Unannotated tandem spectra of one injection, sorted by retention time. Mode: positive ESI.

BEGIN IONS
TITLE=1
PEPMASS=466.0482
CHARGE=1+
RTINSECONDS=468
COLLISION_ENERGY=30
170.084 12
171.092 10
208.983 13
213.138 100
214.142 11
226.996 18
271.015 8
272.025 13
298.977 8
300.038 22
316.015 11
329.059 9
332.023 8
407.035 8
END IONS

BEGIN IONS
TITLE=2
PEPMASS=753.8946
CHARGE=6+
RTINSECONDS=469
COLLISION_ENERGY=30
679.861 91
680.366 67
689.357 60
773.314 39
802.445 40
881.487 38
886.369 100
887.366 42
903.488 73
904.491 38
1032.526 71
1033.536 36
1358.718 74
1359.712 48
END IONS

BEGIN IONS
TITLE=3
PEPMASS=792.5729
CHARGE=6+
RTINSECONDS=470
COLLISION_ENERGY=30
519.287 28
776.398 28
787.900 100
788.404 72
788.905 40
902.347 48
905.424 52
917.249 31
935.018 22
935.247 24
1018.523 25
1119.550 26
1248.601 25
1574.811 24
END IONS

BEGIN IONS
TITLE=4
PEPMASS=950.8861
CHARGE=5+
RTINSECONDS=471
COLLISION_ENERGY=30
787.901 95
788.402 82
905.451 100
938.501 79
938.692 57
947.482 74
947.676 67
950.894 66
952.496 71
1099.570 94
1099.812 81
1100.054 98
1574.824 73
1575.782 55
END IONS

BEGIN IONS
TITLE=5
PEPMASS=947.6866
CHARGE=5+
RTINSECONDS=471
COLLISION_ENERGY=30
787.897 49
788.401 37
905.448 43
944.694 28
944.887 31
1095.328 32
1095.569 92
1095.810 100
1096.085 82
1096.326 57
1096.567 27
1248.616 30
1574.827 41
1575.835 34
END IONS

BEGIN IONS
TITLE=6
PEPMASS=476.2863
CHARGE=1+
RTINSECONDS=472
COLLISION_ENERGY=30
71.050 3
73.066 3
89.061 7
114.060 13
115.057 100
116.059 2
133.066 9
158.086 8
159.083 57
160.087 3
202.111 4
203.109 22
415.900 2
436.134 2
END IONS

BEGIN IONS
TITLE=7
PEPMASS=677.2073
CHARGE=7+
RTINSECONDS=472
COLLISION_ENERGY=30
519.287 28
530.197 26
569.260 58
688.856 29
776.386 34
787.896 100
788.402 89
788.908 35
886.374 65
905.424 57
1018.520 27
1119.555 32
1120.581 23
1248.602 32
END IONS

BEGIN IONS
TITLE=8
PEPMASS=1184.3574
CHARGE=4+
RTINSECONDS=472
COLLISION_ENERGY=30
1180.365 18
1374.722 19
1390.078 20
1403.240 25
1455.093 24
1460.107 24
1460.424 77
1460.742 100
1461.113 81
1461.431 61
1461.749 32
1574.828 71
1575.779 62
1576.786 29
END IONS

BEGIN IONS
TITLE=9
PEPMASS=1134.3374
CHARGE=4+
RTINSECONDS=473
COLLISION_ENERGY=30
679.861 18
1119.088 19
1134.333 27
1266.674 22
1358.717 100
1359.716 69
1360.716 29
1372.405 26
1372.743 40
1373.080 25
1393.723 29
1394.068 43
1394.414 36
1394.760 23
END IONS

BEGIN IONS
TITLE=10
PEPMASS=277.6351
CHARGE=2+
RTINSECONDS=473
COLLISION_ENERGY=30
71.249 6
72.082 11
84.045 13
120.081 100
121.085 7
166.087 30
212.103 7
213.088 30
219.150 10
230.115 8
231.114 15
235.169 11
312.156 12
329.185 13
END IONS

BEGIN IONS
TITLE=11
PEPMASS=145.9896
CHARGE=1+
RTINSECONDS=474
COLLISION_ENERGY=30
70.865 100
100.809 35
111.812 33
118.967 39
END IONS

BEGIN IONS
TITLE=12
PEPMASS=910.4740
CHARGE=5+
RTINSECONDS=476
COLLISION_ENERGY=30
341.183 97
569.262 43
679.864 51
680.369 59
689.361 53
903.491 88
904.496 74
1029.547 41
1032.530 46
1033.538 49
1038.281 55
1041.302 84
1358.717 100
1359.715 94
END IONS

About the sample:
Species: Homo sapiens
Acquired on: Agilent 6545 QTOF
Sample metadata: genotype: KDM2B knockdown (shKDM2B); material: breast cancer cells; extract: 80% methanol; strain: MDA-MB-231; chromatography: Reversed phase; Agilent InfityLab Poroshell 120 SB-C18 (100 x 2.1mm, 2.7um)
Study: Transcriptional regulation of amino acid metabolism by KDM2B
